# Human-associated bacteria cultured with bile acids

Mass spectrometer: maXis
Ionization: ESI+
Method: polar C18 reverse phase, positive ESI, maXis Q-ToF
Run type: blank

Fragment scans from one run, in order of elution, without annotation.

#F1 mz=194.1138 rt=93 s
84.960	10%
107.050	84%
112.940	14%
116.928	10%
117.072	9%
127.885	10%
130.928	7%
135.044	100%
136.049	13%
136.990	10%
141.982	11%
151.963	7%
156.975	6%
168.933	17%
178.927	10%
180.908	10%
181.905	5%
188.926	8%

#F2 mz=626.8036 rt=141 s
86.058	14%
95.059	8%
194.080	8%
198.126	7%
268.000	8%
269.933	10%
331.953	7%
341.147	10%
368.807	9%
369.657	8%
473.852	7%
477.001	9%
477.987	11%
502.836	8%
541.005	13%
551.291	7%
559.018	18%
622.015	23%
622.959	9%
623.030	100%
624.037	81%
625.035	12%

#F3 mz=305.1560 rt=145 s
84.082	21%
90.980	13%
110.069	11%
124.984	9%
169.951	11%
186.124	10%
187.146	9%
202.975	14%
209.049	9%
209.125	11%
218.921	10%
220.128	9%
230.941	9%
231.014	9%
234.942	9%
238.113	14%
253.869	10%
258.032	14%
264.928	11%
282.903	11%
286.849	12%
305.157	100%

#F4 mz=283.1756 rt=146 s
83.060	9%
84.959	100%
85.965	9%
98.974	10%
100.990	15%
123.082	9%
151.080	11%
161.053	10%
164.952	9%
180.913	11%
185.898	9%
187.952	11%
202.113	10%
204.918	9%
211.124	11%
222.018	13%
228.923	10%
239.947	9%
251.900	9%
257.148	9%
262.921	11%
263.902	10%

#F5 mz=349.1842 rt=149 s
80.946	7%
84.079	7%
86.097	8%
88.124	9%
93.045	8%
118.930	10%
120.082	15%
170.863	10%
171.075	7%
182.000	8%
189.055	8%
206.962	9%
222.945	7%
223.082	9%
225.025	7%
230.969	6%
238.868	13%
253.151	7%
259.919	8%
339.217	6%
347.103	7%
349.179	100%

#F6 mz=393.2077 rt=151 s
84.046	8%
86.098	8%
162.921	8%
176.940	8%
178.885	8%
199.056	10%
214.921	10%
215.056	9%
248.945	11%
249.072	9%
252.944	9%
262.898	8%
263.114	8%
275.847	9%
299.360	10%
309.063	8%
314.881	13%
326.177	8%
331.232	8%
333.103	12%
349.162	9%
393.209	100%

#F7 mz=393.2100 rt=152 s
86.095	7%
121.082	6%
139.085	7%
150.894	5%
155.007	6%
201.013	6%
204.933	6%
225.162	4%
229.164	6%
231.111	3%
246.962	6%
251.112	5%
253.033	7%
259.968	5%
262.881	7%
288.688	3%
292.860	4%
296.212	7%
297.989	11%
302.370	4%
306.895	7%
393.210	100%

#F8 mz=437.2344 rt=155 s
97.065	7%
98.975	7%
114.969	7%
120.080	7%
182.883	9%
185.112	11%
196.984	8%
227.063	7%
274.938	9%
285.002	8%
285.902	10%
286.904	7%
290.915	7%
304.133	8%
365.825	9%
373.001	8%
405.792	11%
415.054	11%
421.732	7%
432.755	7%
433.851	11%
437.235	100%

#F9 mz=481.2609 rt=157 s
110.074	11%
129.104	19%
135.086	14%
192.924	13%
199.052	12%
211.016	15%
236.055	13%
260.939	13%
262.902	12%
276.030	22%
298.972	10%
300.938	15%
306.101	11%
335.919	13%
346.923	16%
347.022	14%
351.015	12%
356.857	14%
365.824	11%
408.257	11%
462.999	14%
481.265	100%

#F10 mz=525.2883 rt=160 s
100.041	10%
110.071	7%
132.931	6%
137.078	9%
183.148	11%
204.889	8%
225.103	8%
226.123	8%
237.133	7%
286.815	7%
290.109	7%
299.943	7%
307.932	8%
341.156	7%
344.089	9%
354.874	10%
386.843	7%
394.863	8%
396.099	7%
397.920	7%
424.828	8%
525.289	100%

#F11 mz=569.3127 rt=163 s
84.047	12%
84.077	7%
102.103	9%
118.079	6%
147.073	9%
175.033	6%
180.927	6%
200.941	7%
212.107	10%
220.981	8%
246.988	7%
250.937	9%
302.924	8%
305.187	10%
338.171	7%
345.164	7%
349.043	8%
354.931	7%
412.331	11%
448.836	8%
469.058	9%
569.313	100%

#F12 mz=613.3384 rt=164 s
86.061	9%
86.097	11%
149.017	9%
187.089	11%
189.120	9%
214.917	13%
250.154	15%
258.903	10%
264.130	13%
275.157	17%
283.158	14%
288.923	10%
302.849	10%
328.904	14%
342.112	11%
391.209	10%
422.917	9%
435.827	15%
454.870	11%
457.999	10%
560.268	10%
613.335	100%

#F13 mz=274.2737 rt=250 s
84.959	5%
88.074	6%
99.988	9%
102.088	3%
106.094	6%
116.000	3%
117.996	5%
129.967	5%
136.011	4%
139.967	5%
149.083	6%
158.927	9%
212.900	5%
214.914	6%
224.937	4%
227.052	4%
229.076	7%
231.257	6%
233.063	4%
233.986	5%
256.267	18%
274.272	100%

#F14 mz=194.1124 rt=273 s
107.051	42%
108.054	5%
115.928	6%
124.116	7%
125.083	5%
132.929	8%
135.044	100%
141.141	6%
149.104	4%
194.115	18%

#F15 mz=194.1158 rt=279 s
86.004	7%
86.944	5%
95.051	6%
95.089	6%
98.988	5%
99.007	5%
107.049	68%
122.083	4%
135.044	100%
152.022	4%
154.075	5%
194.117	10%

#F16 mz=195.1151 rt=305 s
107.050	59%
108.053	9%
114.919	8%
118.043	6%
119.930	5%
120.080	6%
132.060	7%
132.926	8%
134.055	7%
135.046	100%
136.048	7%
136.084	5%
156.950	5%

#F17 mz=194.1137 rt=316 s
97.993	8%
98.059	7%
107.050	43%
119.087	7%
124.085	6%
125.029	9%
135.044	100%
136.050	23%
137.075	7%
149.076	6%
164.103	5%
167.919	8%

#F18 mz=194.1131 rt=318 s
84.960	11%
107.050	58%
121.027	9%
121.106	8%
135.044	100%
136.102	6%
146.982	8%
155.973	8%
172.952	6%

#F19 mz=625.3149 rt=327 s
477.993	5%
540.009	14%
622.029	100%
623.031	30%

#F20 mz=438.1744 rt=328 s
80.948	57%
136.915	60%
140.956	43%
158.970	49%
172.927	57%
178.037	47%
188.924	100%
231.955	63%
232.911	54%
234.925	61%
244.919	63%
324.894	43%
354.033	61%
384.308	50%
401.272	41%
402.294	51%

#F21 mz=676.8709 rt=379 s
90.975	13%
135.001	7%
158.966	11%
162.994	8%
200.952	100%
226.925	9%
242.945	8%
298.921	6%
336.927	24%
353.216	7%
358.856	8%
391.284	6%
404.903	7%
425.158	6%
425.894	9%
430.927	7%
436.111	11%
437.189	12%
438.182	9%
477.215	6%
539.753	9%
617.294	9%

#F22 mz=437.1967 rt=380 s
99.082	8%
122.957	10%
128.954	6%
136.116	12%
174.959	9%
176.965	9%
184.896	9%
185.889	9%
198.956	7%
210.183	6%
300.293	8%
301.013	11%
340.200	5%
375.207	5%
437.193	100%

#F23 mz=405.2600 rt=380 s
90.977	6%
109.100	6%
200.946	11%
209.111	4%
270.923	5%
296.156	5%
347.165	5%
361.233	6%
388.209	8%
405.262	100%

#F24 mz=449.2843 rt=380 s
128.954	19%
153.049	5%
158.963	9%
175.038	6%
195.065	6%
225.045	7%
227.041	6%
264.936	5%
285.012	5%
291.160	6%
294.976	4%
325.206	4%
373.204	5%
381.294	5%
387.276	6%
393.033	5%
447.296	3%
449.287	100%

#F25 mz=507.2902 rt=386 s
147.004	9%
158.959	9%
167.116	8%
174.957	8%
186.879	7%
191.072	6%
249.213	11%
258.190	7%
264.155	6%
302.850	8%
302.903	7%
359.217	15%
391.240	8%
403.245	8%
431.796	6%
433.326	7%
437.195	7%
447.265	9%
491.067	4%
491.114	9%
505.269	7%
507.292	100%

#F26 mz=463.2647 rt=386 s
142.941	5%
158.963	15%
180.023	8%
182.896	6%
199.118	12%
200.956	11%
205.119	10%
226.948	7%
258.908	9%
289.216	9%
320.228	8%
329.208	8%
335.122	7%
338.181	8%
342.043	13%
359.218	7%
360.228	7%
403.185	9%
459.360	7%
463.263	100%

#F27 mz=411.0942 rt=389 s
81.070	6%
135.116	7%
174.954	7%
184.887	8%
209.110	7%
223.060	5%
225.041	5%
266.131	5%
343.222	5%
345.168	7%
345.239	7%
351.216	6%
396.316	11%
411.090	100%

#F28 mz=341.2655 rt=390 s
83.049	9%
93.068	6%
96.087	7%
196.101	4%
199.092	5%
216.939	10%
220.215	10%
221.116	8%
225.045	5%
265.082	6%
339.355	10%
341.264	100%

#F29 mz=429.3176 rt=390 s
90.977	42%
158.963	15%
170.960	4%
184.880	5%
185.891	5%
226.950	6%
227.881	4%
233.119	3%
291.764	5%
302.107	3%
324.331	4%
325.329	3%
343.152	4%
361.025	4%
371.275	4%
381.249	4%
414.074	3%
427.304	10%
429.317	100%

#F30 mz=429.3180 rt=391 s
90.978	29%
158.963	33%
159.967	2%
226.949	3%
324.324	4%
325.325	3%
346.017	3%
371.276	3%
409.097	5%
429.319	100%

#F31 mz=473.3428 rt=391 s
137.087	5%
149.124	3%
182.959	5%
200.924	5%
200.952	17%
201.156	3%
227.198	2%
255.234	3%
268.942	4%
286.273	4%
315.036	3%
336.931	4%
338.113	3%
338.334	4%
406.247	4%
415.312	4%
441.318	3%
458.302	4%
467.798	4%
471.137	3%
471.333	12%
473.346	100%

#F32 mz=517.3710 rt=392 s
84.085	10%
85.094	9%
199.911	7%
281.226	11%
283.261	5%
315.082	10%
315.199	13%
384.819	6%
459.327	19%
460.339	7%
514.247	10%
514.417	11%
514.485	5%
515.339	5%
517.366	100%

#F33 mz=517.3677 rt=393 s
158.108	8%
174.949	9%
189.038	13%
213.047	9%
242.845	12%
242.944	9%
245.110	8%
258.274	11%
265.150	12%
271.112	8%
284.276	8%
315.195	6%
315.888	8%
316.191	5%
346.791	8%
376.081	8%
433.288	6%
515.084	5%
515.307	5%
517.373	100%

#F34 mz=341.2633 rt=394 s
93.069	9%
94.077	10%
97.065	11%
97.108	8%
113.097	10%
153.054	9%
229.086	9%
282.309	13%
322.315	9%
323.237	7%
341.267	100%

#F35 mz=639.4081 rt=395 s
139.112	15%
153.053	10%
174.951	22%
175.957	14%
184.083	13%
200.097	12%
200.955	10%
230.969	11%
231.092	8%
232.909	8%
252.876	16%
292.065	8%
295.867	13%
307.122	10%
359.031	10%
359.124	9%
486.097	8%
515.819	8%
617.399	11%
636.462	14%
637.098	14%
639.416	100%

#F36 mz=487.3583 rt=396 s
80.947	25%
88.077	6%
102.090	8%
158.965	16%
181.095	9%
200.956	7%
216.922	8%
226.951	12%
228.237	11%
255.228	29%
256.263	19%
257.267	7%
266.934	6%
270.964	9%
275.290	10%
283.266	6%
288.141	9%
446.961	6%
471.172	10%
484.471	11%
485.357	14%
487.362	100%

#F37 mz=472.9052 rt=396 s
91.977	44%
109.102	30%
181.077	40%
182.891	46%
200.950	100%
333.227	30%
389.174	33%
401.224	23%
404.190	35%
408.851	21%
415.301	30%
417.263	51%
457.433	23%

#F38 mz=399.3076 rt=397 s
128.954	4%
184.891	2%
220.111	4%
230.243	4%
242.854	4%
262.866	3%
311.297	3%
332.094	5%
343.225	3%
397.286	19%
399.310	100%

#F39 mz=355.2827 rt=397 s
80.947	13%
96.995	5%
97.008	5%
99.022	3%
99.121	5%
101.044	8%
125.059	5%
129.074	5%
137.097	7%
143.091	6%
149.065	4%
151.072	5%
163.079	5%
184.888	3%
187.056	5%
193.108	4%
199.148	4%
242.852	6%
297.270	6%
352.899	4%
353.252	10%
355.280	100%

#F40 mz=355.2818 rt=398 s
77.006	11%
85.105	2%
90.977	5%
96.995	2%
97.047	5%
97.102	2%
101.042	2%
109.033	2%
111.114	3%
123.050	2%
129.073	3%
147.086	2%
148.977	3%
149.061	2%
152.088	5%
158.965	2%
161.104	2%
321.236	2%
351.291	2%
355.282	100%

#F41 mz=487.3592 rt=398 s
84.096	2%
88.076	2%
102.089	1%
109.104	1%
139.072	1%
158.966	2%
200.200	2%
227.945	1%
228.234	10%
229.235	4%
255.236	1%
256.234	1%
256.260	3%
283.264	12%
284.272	3%
311.294	3%
358.347	2%
395.193	1%
484.468	3%
485.348	1%
485.474	4%
487.361	100%

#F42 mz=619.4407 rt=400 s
158.964	8%
204.975	8%
241.948	7%
288.941	11%
331.951	22%
332.943	7%
351.960	20%
352.941	9%
371.965	7%
373.966	8%
393.978	22%
411.991	8%
413.976	9%
415.980	7%
433.985	6%
455.990	26%
475.995	34%
477.991	36%
540.006	86%
541.004	12%
558.014	26%
619.441	100%

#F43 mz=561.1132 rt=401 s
174.956	44%
181.049	30%
181.083	35%
184.884	34%
193.082	41%
226.948	98%
232.098	31%
250.168	36%
266.872	39%
290.919	32%
311.878	28%
362.199	40%
365.105	25%
418.287	45%
424.244	34%
437.209	42%
559.140	47%
559.393	50%
559.526	48%
561.112	100%

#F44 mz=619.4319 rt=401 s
274.929	13%
329.958	13%
331.952	10%
332.933	7%
332.965	8%
351.969	9%
352.947	8%
353.951	13%
354.302	7%
384.151	8%
393.244	7%
393.968	23%
413.984	9%
415.964	11%
455.990	39%
457.981	12%
475.997	27%
477.993	40%
540.008	93%
541.012	20%
558.017	42%
619.438	100%

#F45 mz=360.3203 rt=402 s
90.977	100%
102.909	4%
116.067	6%
133.061	6%
134.103	5%
158.964	18%
174.048	6%
183.027	6%
210.104	5%
303.185	5%
327.225	5%
356.300	11%
358.277	5%

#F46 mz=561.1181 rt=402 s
90.975	39%
150.939	59%
184.892	40%
200.974	57%
224.951	39%
226.948	95%
250.186	49%
252.874	45%
266.868	53%
277.140	46%
284.816	41%
300.994	59%
353.917	53%
391.272	39%
399.219	42%
425.107	47%
437.246	40%
448.856	45%
464.308	45%
515.180	39%
559.520	68%
561.122	100%

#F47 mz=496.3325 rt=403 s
83.061	7%
83.082	7%
90.977	32%
158.964	100%
166.085	6%
200.951	13%
211.133	8%
226.951	51%
227.956	7%
241.273	6%
279.159	6%
283.263	9%
294.863	11%
310.927	7%
335.246	6%
345.270	6%
361.087	7%
440.241	8%
457.270	6%
459.353	6%
494.812	6%
496.337	20%

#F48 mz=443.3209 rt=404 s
107.970	55%
176.151	69%
184.892	84%
186.201	45%
259.991	56%
262.868	56%
282.865	63%
302.968	61%
385.295	42%
425.142	53%
438.448	31%
441.318	100%

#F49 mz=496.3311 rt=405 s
83.061	42%
90.977	39%
95.088	10%
100.024	11%
137.136	7%
158.964	93%
184.892	11%
187.034	9%
226.951	100%
229.022	9%
240.271	7%
241.269	17%
252.879	10%
269.247	8%
269.868	7%
283.260	7%
337.029	7%
357.139	11%
431.358	8%
432.300	8%
494.260	17%
496.326	40%

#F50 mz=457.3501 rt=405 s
147.065	11%
165.934	8%
184.889	42%
192.115	9%
201.192	8%
202.215	12%
229.044	8%
232.927	10%
250.957	13%
275.107	10%
342.770	8%
401.336	7%
413.296	8%
420.199	9%
439.218	8%
455.326	9%
455.505	17%
457.345	100%

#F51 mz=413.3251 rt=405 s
101.060	7%
107.087	19%
119.083	21%
184.886	31%
208.067	11%
219.055	9%
332.170	11%
345.244	7%
374.301	10%
411.303	6%
413.322	100%

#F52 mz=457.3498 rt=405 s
85.027	8%
90.976	14%
100.073	8%
108.094	8%
119.084	9%
129.054	16%
179.069	7%
184.890	28%
197.079	9%
201.198	9%
202.901	8%
211.189	7%
216.920	9%
252.886	8%
265.108	6%
320.873	9%
383.146	8%
389.261	7%
427.106	7%
454.492	9%
455.336	8%
457.346	100%

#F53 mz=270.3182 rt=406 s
102.089	7%
121.098	7%
176.079	6%
184.208	8%
186.224	19%
187.225	9%
188.104	6%
202.127	8%
229.121	6%
230.134	8%
255.254	5%
256.182	9%
270.315	100%

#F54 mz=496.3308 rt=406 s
83.061	45%
90.977	60%
91.982	13%
158.964	100%
159.003	14%
175.123	11%
182.086	12%
212.234	16%
226.876	11%
226.950	55%
227.040	14%
253.879	15%
257.123	10%
283.264	10%
297.220	9%
357.105	9%
357.146	13%
358.149	13%
369.147	14%
375.156	11%
493.361	10%
494.388	14%

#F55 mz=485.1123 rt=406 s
80.947	6%
90.978	9%
108.088	8%
124.079	8%
133.019	7%
158.964	7%
217.085	9%
226.254	7%
228.232	18%
255.236	15%
256.232	7%
283.257	10%
301.067	6%
309.193	6%
311.302	6%
312.299	6%
345.240	6%
358.149	10%
450.253	6%
482.280	7%
482.523	6%
485.110	100%

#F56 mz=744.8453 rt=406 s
83.063	8%
158.964	11%
174.960	9%
180.012	10%
184.071	7%
200.952	100%
226.950	11%
242.937	7%
268.935	15%
290.843	8%
336.848	11%
336.933	52%
337.925	11%
343.213	9%
369.293	11%
404.921	14%
437.196	10%
498.880	8%
607.112	10%
611.388	8%
628.865	8%
737.522	10%

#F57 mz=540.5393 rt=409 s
88.075	7%
123.114	7%
127.088	9%
135.980	7%
140.068	13%
158.962	7%
184.890	13%
200.953	100%
231.213	9%
231.255	7%
256.265	92%
257.268	26%
282.280	11%
283.267	28%
284.261	7%
284.296	31%
285.272	7%
311.297	58%
336.929	7%
485.109	7%
538.588	8%
540.534	56%

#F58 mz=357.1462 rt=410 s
78.986	5%
85.011	6%
90.978	9%
124.038	6%
133.066	4%
151.076	5%
184.890	6%
235.101	6%
328.006	6%
355.284	100%
357.144	12%

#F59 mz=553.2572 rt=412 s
80.949	12%
81.068	4%
90.977	7%
119.087	4%
128.952	5%
135.118	4%
158.965	5%
191.113	4%
216.918	4%
243.197	4%
266.177	5%
311.317	5%
314.339	5%
353.268	8%
407.238	6%
419.185	8%
420.188	4%
486.131	7%
546.778	4%
550.644	10%
551.624	13%
553.256	100%

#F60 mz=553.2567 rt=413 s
90.977	10%
203.186	5%
205.120	4%
238.932	4%
303.969	3%
319.225	5%
361.127	3%
383.187	3%
389.297	3%
405.181	5%
419.181	13%
419.283	4%
448.981	3%
449.221	3%
485.103	3%
506.472	3%
533.374	3%
550.381	6%
550.627	17%
551.364	5%
551.630	4%
553.259	100%

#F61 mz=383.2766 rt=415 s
98.080	6%
105.031	5%
159.115	5%
184.888	10%
271.106	11%
309.113	5%
322.177	5%
324.337	9%
334.063	5%
340.312	4%
380.223	4%
383.278	100%

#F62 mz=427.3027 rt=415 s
90.977	100%
158.965	58%
167.109	5%
189.013	6%
226.954	25%
227.204	6%
242.846	5%
254.878	4%
288.154	4%
299.124	4%
301.142	8%
305.172	4%
309.309	5%
311.290	5%
315.118	11%
330.189	4%
357.146	19%
407.328	4%
425.284	32%
427.303	91%

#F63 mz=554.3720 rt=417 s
180.055	8%
198.954	11%
216.012	8%
216.918	16%
217.158	10%
218.081	9%
218.923	9%
226.948	29%
226.986	9%
233.115	17%
240.915	8%
279.158	8%
296.333	12%
333.164	9%
338.146	10%
467.308	10%
538.405	10%
551.307	12%
551.592	9%
551.637	53%
552.646	10%
554.371	100%
